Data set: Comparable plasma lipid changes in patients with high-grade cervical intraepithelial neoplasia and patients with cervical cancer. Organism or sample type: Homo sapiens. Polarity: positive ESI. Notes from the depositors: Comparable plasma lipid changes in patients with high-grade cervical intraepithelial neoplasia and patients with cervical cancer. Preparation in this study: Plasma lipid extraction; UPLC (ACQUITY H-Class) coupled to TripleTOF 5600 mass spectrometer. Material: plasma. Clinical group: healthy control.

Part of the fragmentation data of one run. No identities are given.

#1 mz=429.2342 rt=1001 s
mass_to_charge = { 59.0610, 429.2310 };
y = { 217, 999 };

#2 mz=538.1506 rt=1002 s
mass_to_charge = { 281.0482, 283.0533, 505.1022, 521.1201, 521.1426, 538.1448 };
y = { 67, 137, 104, 67, 104, 999 };

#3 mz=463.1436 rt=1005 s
mass_to_charge = { 342.0156, 430.0869, 446.1118, 446.1208, 463.1411, 463.1472 };
y = { 233, 383, 533, 766, 766, 999 };

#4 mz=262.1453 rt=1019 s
mass_to_charge = { 81.0386, 105.0337, 115.0640, 143.0694, 149.0679, 156.0761, 158.0576, 176.1058, 178.0555, 178.0725 };
y = { 999, 999, 999, 999, 999, 999, 999, 999, 999, 999 };

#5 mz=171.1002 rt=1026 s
mass_to_charge = { 58.0827, 72.0450, 89.0711, 128.9578, 171.0966, 171.1003 };
y = { 75, 150, 233, 150, 999, 766 };

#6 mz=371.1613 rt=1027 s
mass_to_charge = { 59.0633, 371.1582, 371.1664 };
y = { 163, 999, 836 };

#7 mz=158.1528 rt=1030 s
mass_to_charge = { 54.9871, 97.9883, 98.9754, 98.9824, 158.1498, 158.1552 };
y = { 81, 55, 999, 276, 107, 133 };

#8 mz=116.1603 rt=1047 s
mass_to_charge = { 74.0992 };
y = { 999 };

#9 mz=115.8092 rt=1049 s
mass_to_charge = { 72.0821, 74.0981, 74.1042 };
y = { 54, 999, 195 };

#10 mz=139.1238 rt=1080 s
mass_to_charge = { 97.0453, 97.0718, 97.0745, 97.0773, 97.0912, 97.9899, 98.9896, 101.9566, 139.1223, 139.1256 };
y = { 26, 52, 159, 185, 26, 26, 26, 26, 999, 708 };

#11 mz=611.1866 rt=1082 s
mass_to_charge = { 281.0433, 355.0689, 356.0760, 416.0328, 424.8631, 425.8597, 448.7710, 601.8529, 611.1851, 611.1956 };
y = { 61, 121, 121, 61, 61, 61, 61, 127, 999, 932 };

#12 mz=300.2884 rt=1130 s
mass_to_charge = { 89.0658, 133.0833, 177.1068, 214.9488, 240.9853, 283.1676, 283.1724, 283.1771, 283.1866, 300.2925 };
y = { 109, 168, 109, 168, 223, 608, 999, 554, 277, 168 };

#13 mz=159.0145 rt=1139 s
mass_to_charge = { 54.9862, 54.9935, 71.0638, 98.9742, 98.9784, 98.9854, 99.0093, 159.0130 };
y = { 33, 101, 68, 999, 514, 172, 36, 101 };

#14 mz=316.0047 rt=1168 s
mass_to_charge = { 216.1288, 241.1868, 249.2511, 256.9586, 256.9632, 256.9699, 299.2818, 299.2891, 299.2964, 299.3014 };
y = { 164, 164, 164, 508, 754, 671, 671, 835, 999, 426 };
